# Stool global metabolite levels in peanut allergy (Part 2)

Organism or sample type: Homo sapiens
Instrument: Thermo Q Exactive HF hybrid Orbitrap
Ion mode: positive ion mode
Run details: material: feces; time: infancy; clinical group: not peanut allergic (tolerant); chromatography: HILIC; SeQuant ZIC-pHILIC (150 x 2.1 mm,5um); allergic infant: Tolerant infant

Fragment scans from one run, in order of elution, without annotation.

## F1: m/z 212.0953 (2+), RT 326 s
58.0660 5
59.0500 1
70.0659 4
72.0815 4
88.0764 1
90.0920 3
123.0112 2
125.0711 2
138.1023 1
166.0974 3
168.0685 1
195.0764 5
212.0951 100

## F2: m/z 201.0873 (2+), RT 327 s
77.7508 3
77.7561 4
81.2468 3
81.2848 3
83.0611 33
85.0291 3
86.3591 4
95.0610 25
107.8768 3
109.0768 3
111.0559 19
123.0555 10
125.0717 8
127.0511 3
141.0659 94
180.6028 3
183.0767 100
201.0873 85

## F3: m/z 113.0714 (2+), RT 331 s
68.0503 12
95.0610 100
113.0714 60

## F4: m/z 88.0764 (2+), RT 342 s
53.0395 21
70.0660 100
71.0500 34
88.0764 73

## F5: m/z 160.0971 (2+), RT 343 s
70.0660 12
86.0608 17
86.0972 3
87.0270 2
87.0687 5
96.0815 12
100.0762 6
114.0376 10
114.0918 100
114.1281 3
118.0653 7
142.0865 14
160.0972 28

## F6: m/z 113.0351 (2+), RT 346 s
68.0503 12
70.0296 21
95.0611 100
96.0087 15
113.0350 58

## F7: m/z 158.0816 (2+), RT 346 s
70.0660 100
98.0607 15
112.0762 71
116.0710 22
140.0707 17
158.0815 32

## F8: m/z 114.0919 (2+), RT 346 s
68.0502 5
69.0708 4
70.0659 2
71.0330 1
79.0550 5
81.4657 1
85.1868 1
89.1979 1
93.4992 1
96.0449 1
96.0577 1
96.0641 11
96.0813 6
97.0122 1
97.0654 2
98.1105 1
114.0918 100
131.3750 2

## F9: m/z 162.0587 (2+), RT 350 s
56.0503 2
68.0503 2
70.0658 6
73.0113 6
74.0067 30
77.9096 3
77.9143 2
81.4116 3
85.0290 2
85.1549 3
88.0398 3
89.1570 2
98.0696 2
116.0532 64
120.0117 33
145.0315 9
145.0498 6
162.0582 100

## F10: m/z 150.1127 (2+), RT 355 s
70.0659 18
75.8444 1
79.1709 1
84.0815 1
86.5300 1
88.0764 11
106.0866 1
114.0916 5
122.0603 1
132.1021 28
133.0512 5
150.1126 100

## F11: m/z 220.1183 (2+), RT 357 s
57.0708 6
67.0550 5
69.0708 4
70.0295 8
72.0451 10
85.0655 6
88.0400 4
90.0556 100
98.0244 8
103.0760 6
116.0345 14
124.0759 8
130.0502 5
142.0867 4
174.1132 4
184.0970 31
202.1076 55
220.1183 95

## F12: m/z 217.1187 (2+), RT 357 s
70.0660 89
112.0762 100
115.0870 6
129.1030 5
157.0975 20
171.1128 2
175.1079 24
199.1078 8
217.1211 8

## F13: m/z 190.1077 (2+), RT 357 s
72.0817 35
73.0848 22
77.7713 5
81.2631 5
84.0815 16
84.9959 5
85.0369 5
85.0654 7
88.9979 6
102.0917 11
114.0917 17
116.0709 13
126.0915 19
144.1021 100
148.0971 5
149.0246 5
172.0970 51
190.1075 56

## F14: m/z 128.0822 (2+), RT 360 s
55.0551 8
57.0457 13
77.9340 1
78.4446 1
78.6143 1
81.9859 1
82.0659 51
85.7344 1
85.9005 1
86.0609 3
94.2799 1
100.0760 1
110.0606 1
128.0822 100
138.5516 1

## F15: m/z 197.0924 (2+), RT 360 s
65.0394 2
96.0450 8
106.0655 3
118.0527 8
123.0920 2
132.0681 3
133.0762 100
161.0712 18
179.0816 59
197.0923 42

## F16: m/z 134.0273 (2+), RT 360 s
58.9958 9
88.0222 100
116.0711 3
134.0274 26

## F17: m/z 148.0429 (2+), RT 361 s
61.0115 57
70.6845 5
78.2089 6
78.2296 6
78.3898 5
81.7145 6
81.7235 6
85.4702 6
85.4753 6
88.0400 100
89.4965 5
89.5075 5
93.8092 5
94.1151 5
102.0377 36
107.8678 6
148.0426 49
159.0549 6

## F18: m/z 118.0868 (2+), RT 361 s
55.0552 7
56.0505 22
70.0660 9
72.0816 100
74.0608 57
77.7693 7
77.8708 6
77.8951 7
77.9337 7
81.4367 6
82.0659 41
85.1035 7
85.2063 6
86.3622 7
96.2240 7
100.0761 100
118.0865 34
131.5531 8

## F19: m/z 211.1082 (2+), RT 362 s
57.0343 16
60.0452 27
75.0448 4
77.7133 5
77.7671 3
81.2031 4
91.0547 4
93.0706 4
95.0496 12
96.2199 3
101.0602 17
107.0497 45
119.0708 21
121.0652 21
131.2023 3
166.0865 100
194.0814 28
211.1052 8

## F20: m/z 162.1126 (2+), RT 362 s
56.0503 32
58.0660 43
70.0662 7
73.0116 6
74.0066 42
74.0244 16
74.0608 26
84.0450 8
85.0289 5
88.0398 4
102.0555 68
116.0532 100
116.1073 70
120.0117 46
145.0319 16
145.0498 8
162.1125 32

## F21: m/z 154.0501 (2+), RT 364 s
53.0394 1
65.0394 1
67.0425 1
78.0347 1
80.0502 2
96.0449 2
108.0447 5
110.0605 5
126.0552 10
136.0398 1
140.0347 1
154.0500 100

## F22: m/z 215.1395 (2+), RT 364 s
55.0551 8
70.0660 58
72.0815 51
77.8431 2
77.9282 2
81.3412 2
93.5193 2
116.0710 100
137.0707 3
215.1392 38

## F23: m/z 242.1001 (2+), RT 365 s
70.0658 1
70.6926 1
77.7294 1
77.7537 1
77.7591 1
77.7898 1
81.2016 1
81.2819 1
81.2970 1
84.9790 1
85.0020 1
88.9124 1
102.8182 1
112.0372 5
153.0523 4
171.0626 1
224.0898 6
242.0995 100

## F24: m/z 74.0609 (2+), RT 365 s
56.0504 83
57.0343 33
58.9324 2
64.4119 2
72.1181 2
74.0608 100
78.4298 2
78.5273 2

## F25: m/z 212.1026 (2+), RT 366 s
58.0660 55
59.0499 15
72.0815 51
83.0611 20
88.0764 21
90.0920 41
109.0765 17
110.0715 18
123.0112 43
124.0871 100
156.0768 11
166.0977 61
168.0685 11
170.0923 39
194.0938 19

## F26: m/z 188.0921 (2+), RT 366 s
56.0505 5
64.4150 3
68.0503 4
84.0451 37
85.3062 3
96.0815 11
96.2243 3
110.0606 4
111.0449 4
118.0656 3
124.0760 4
128.0712 12
142.0683 3
142.0866 8
146.0603 5
153.2031 3
170.0811 100
188.0922 22

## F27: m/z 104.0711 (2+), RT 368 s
57.0344 11
58.0662 37
60.0454 15
64.4153 11
72.7734 11
74.0609 49
75.7395 12
79.0937 10
79.2017 11
79.2419 11
82.7644 10
82.7884 14
82.8180 10
86.0607 100
96.2245 10
96.8000 10
104.0711 36
107.8775 10

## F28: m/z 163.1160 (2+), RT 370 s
56.0504 33
57.0536 21
57.0708 5
58.0660 47
59.0693 33
74.0245 20
74.0608 21
75.0277 11
75.0642 17
84.0451 6
85.0482 4
89.0604 11
102.0555 50
103.0589 75
116.1073 19
117.0565 16
117.1109 100
163.1160 54

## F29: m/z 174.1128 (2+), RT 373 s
60.0453 5
69.0344 6
70.0660 9
74.0609 8
86.0606 20
86.3599 3
87.0448 41
88.0764 24
96.0449 4
97.0291 3
101.0239 2
110.0971 8
114.0554 44
138.0553 6
138.0914 18
156.0657 26
156.1021 64
174.1126 100

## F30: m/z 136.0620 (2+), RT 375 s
90.0181 1
92.0250 1
94.0405 2
119.0356 11
136.0620 100

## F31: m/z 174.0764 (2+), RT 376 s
60.0453 9
69.0343 9
70.0660 11
74.0608 5
84.0452 5
86.0607 27
87.0447 62
88.0764 41
96.0448 6
97.0292 7
110.0967 12
114.0553 81
132.0661 4
138.0549 4
138.0914 38
156.0657 27
156.1021 100
174.0768 18

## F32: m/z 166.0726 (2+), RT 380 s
67.0298 1
78.3721 1
86.3552 1
94.0407 1
109.0513 2
110.0354 2
110.0716 2
120.0811 1
121.0513 1
124.0507 1
124.0764 1
128.0458 2
135.0305 3
149.0460 8
153.0406 6
166.0726 100

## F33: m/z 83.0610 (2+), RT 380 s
50.5526 9
51.9104 9
62.3467 10
68.2254 9
77.8286 9
78.1405 12
78.2223 9
83.0611 100
85.4970 14
89.3363 10
93.8373 12
96.2172 14

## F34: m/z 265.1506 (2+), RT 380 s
60.0818 25
79.0552 19
81.0707 18
85.0292 83
91.0550 29
93.0707 18
95.0861 10
105.0702 16
122.0277 7
141.5891 17
148.5972 8
161.6049 23
162.1135 14
167.6048 27
174.6120 35
195.6357 100
258.1701 7
364.2473 33

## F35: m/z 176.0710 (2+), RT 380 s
56.0504 5
57.0345 3
70.0659 9
71.0500 8
74.0609 16
88.0763 4
102.0554 15
103.0546 7
120.0658 22
130.0654 100
130.0862 21
130.1225 6
134.0812 5
158.0815 11
176.0713 18

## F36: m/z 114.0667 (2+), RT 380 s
68.0502 4
69.0706 6
72.1036 1
78.4641 1
78.5017 1
78.5080 2
78.5126 1
78.5331 1
79.0549 7
85.8054 2
85.8340 2
86.0718 6
94.3108 1
96.0811 2
98.9732 1
107.8710 1
114.0666 100
130.8547 1

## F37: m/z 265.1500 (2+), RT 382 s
60.0817 17
67.0552 9
79.0550 22
81.0706 10
85.0291 72
88.0400 16
91.0550 33
93.0704 19
95.0861 9
105.0701 15
141.5889 21
161.6043 16
162.1125 16
167.6046 17
174.6122 44
195.6357 100
258.1694 16
364.2460 20

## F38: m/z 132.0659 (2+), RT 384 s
70.0660 6
76.0402 7
78.6731 7
78.7022 7
82.1117 5
82.1168 5
82.2849 5
85.8875 6
86.0232 5
86.0610 8
86.0972 52
89.9244 6
90.0556 71
96.0813 16
96.2192 6
107.8728 7
114.0918 100
132.0674 16

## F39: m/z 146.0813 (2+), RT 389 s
82.0661 4
86.0607 100
87.0450 4
100.0762 19
128.0710 3
146.0810 8

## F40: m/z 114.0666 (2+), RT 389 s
72.0450 1
86.0719 9
114.0666 100

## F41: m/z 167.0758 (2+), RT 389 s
107.8819 1
108.0282 1
122.0607 2
124.0513 2
125.0548 4
131.6276 1
136.0343 1
143.0660 1
150.0497 9
153.0420 1
154.0451 3
167.0762 100

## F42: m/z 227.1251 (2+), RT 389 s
114.0667 100

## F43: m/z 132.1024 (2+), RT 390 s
55.0552 5
69.0705 3
70.0660 13
74.9990 4
77.9466 4
78.0958 3
78.1672 3
84.0815 3
85.4038 4
86.0609 4
86.0969 35
89.3644 3
90.0556 69
94.0658 15
96.0813 18
103.3761 3
114.0917 100
132.1021 69

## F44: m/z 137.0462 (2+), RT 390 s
77.7492 1
77.9490 1
78.0347 1
81.5694 1
82.0408 2
85.1957 1
85.3183 1
89.3106 1
94.0407 5
96.2297 1
96.5067 1
107.8784 1
110.0353 10
119.0355 7
120.0394 1
131.4201 1
137.0462 100
138.5707 1

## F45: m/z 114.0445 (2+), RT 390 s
72.0452 10
86.0720 100
104.0823 8

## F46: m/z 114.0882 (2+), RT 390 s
72.0452 8
86.0720 100

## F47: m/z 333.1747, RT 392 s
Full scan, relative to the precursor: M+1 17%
114.0666 100

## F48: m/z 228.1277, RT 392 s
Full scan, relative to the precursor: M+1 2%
114.0666 100
115.0704 74

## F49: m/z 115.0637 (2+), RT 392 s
73.0485 16
86.0719 31
87.0692 35
87.0756 100

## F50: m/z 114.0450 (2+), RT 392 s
72.0452 11
86.0720 100
104.0823 6

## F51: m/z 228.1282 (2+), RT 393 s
86.0718 2
114.0667 100
115.0706 71

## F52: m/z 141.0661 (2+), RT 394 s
68.0503 2
95.0611 100
141.0660 27

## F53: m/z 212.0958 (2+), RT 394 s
57.0344 1
58.0661 4
72.0816 3
77.9477 2
83.0611 8
90.0916 3
93.0454 5
95.0610 3
110.0718 66
123.0113 3
156.0771 38
166.0978 27
194.0929 10
212.0955 100

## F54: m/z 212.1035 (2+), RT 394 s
57.0342 3
58.0661 7
72.0815 5
83.0612 13
90.0919 4
93.0453 8
95.0608 6
110.0718 100
123.0111 5
156.0770 56
166.0977 40
194.0931 12

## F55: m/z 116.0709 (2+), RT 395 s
54.5115 1
64.4160 1
70.0659 14
71.8380 1
73.0032 1
76.1463 1
76.1990 1
77.9404 1
79.3486 1
79.4290 1
79.4528 1
79.4847 1
79.5319 1
82.8876 1
86.0718 7
89.8836 1
116.0715 100

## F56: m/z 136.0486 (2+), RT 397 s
54.1289 5
78.0500 6
85.3207 6
92.0249 9
94.0405 16
119.0355 100

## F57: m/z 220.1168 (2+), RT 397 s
70.0294 9
72.0452 8
77.9507 3
85.0655 2
85.2633 3
90.0556 100
96.2277 3
98.0240 5
103.0759 4
107.8835 3
108.2642 3
116.0347 15
124.0761 5
134.8448 2
174.1139 3
184.0973 32
202.1077 55
220.1185 82

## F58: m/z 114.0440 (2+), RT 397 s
72.0452 14
86.0720 100

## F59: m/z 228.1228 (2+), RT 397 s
86.0716 2
114.0666 100
115.0705 72

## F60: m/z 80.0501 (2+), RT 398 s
53.0395 2
80.0503 100

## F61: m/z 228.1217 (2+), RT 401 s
114.0667 100
115.0705 73

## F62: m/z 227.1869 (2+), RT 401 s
86.0718 2
114.0666 100

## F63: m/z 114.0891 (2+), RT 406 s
72.0452 9
86.0720 100

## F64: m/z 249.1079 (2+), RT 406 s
136.0484 100

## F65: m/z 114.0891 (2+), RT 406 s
72.0452 13
86.0720 100
104.0825 8

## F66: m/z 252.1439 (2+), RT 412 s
55.0552 5
60.0817 13
79.0545 7
81.0704 17
85.0291 51
88.0397 5
91.0548 5
93.0704 13
105.0011 5
148.5967 16
154.5969 10
161.6049 41
162.1127 15
168.6129 5
169.6201 10
182.6280 100
284.1856 5
338.2305 18

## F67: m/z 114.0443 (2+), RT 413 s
72.0452 12
86.0719 100
104.0822 9

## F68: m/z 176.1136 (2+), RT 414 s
56.0504 4
74.0608 4
85.0751 2
100.0762 3
100.0938 3
102.0555 11
111.0815 17
120.0658 6
129.1049 100
130.0862 5
140.0798 3
158.0790 2
176.1136 9

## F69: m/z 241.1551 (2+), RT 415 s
58.0660 15
70.0660 2
84.0814 6
98.0969 1
196.0968 1
241.1549 100

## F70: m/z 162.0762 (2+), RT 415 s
56.0504 32
57.0343 2
58.0659 9
60.0451 5
74.0608 71
84.0452 14
85.0290 3
88.0397 2
98.0605 6
102.0555 47
103.0395 5
106.0503 8
116.0709 17
116.1074 7
120.0659 100
126.0551 3
144.0655 24
162.0761 13

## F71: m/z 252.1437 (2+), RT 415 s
55.0553 9
60.0819 13
77.9421 5
79.0548 12
81.0707 14
85.0291 50
91.0548 7
93.0707 12
107.8869 5
148.5964 12
161.6043 35
162.1131 16
168.6124 13
182.6281 100
206.0932 5
221.1536 6
300.3140 6
338.2334 17

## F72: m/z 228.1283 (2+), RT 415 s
70.0660 3
114.0666 100
115.0704 70
166.0980 6

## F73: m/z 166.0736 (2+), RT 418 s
93.0706 2
103.0548 14
120.0812 100
131.0494 3
149.0600 2
166.0724 10

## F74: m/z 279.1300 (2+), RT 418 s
114.0666 32
116.0712 3
124.0504 4
149.0236 4
149.0464 8
166.0726 100
167.0565 7
279.1335 4
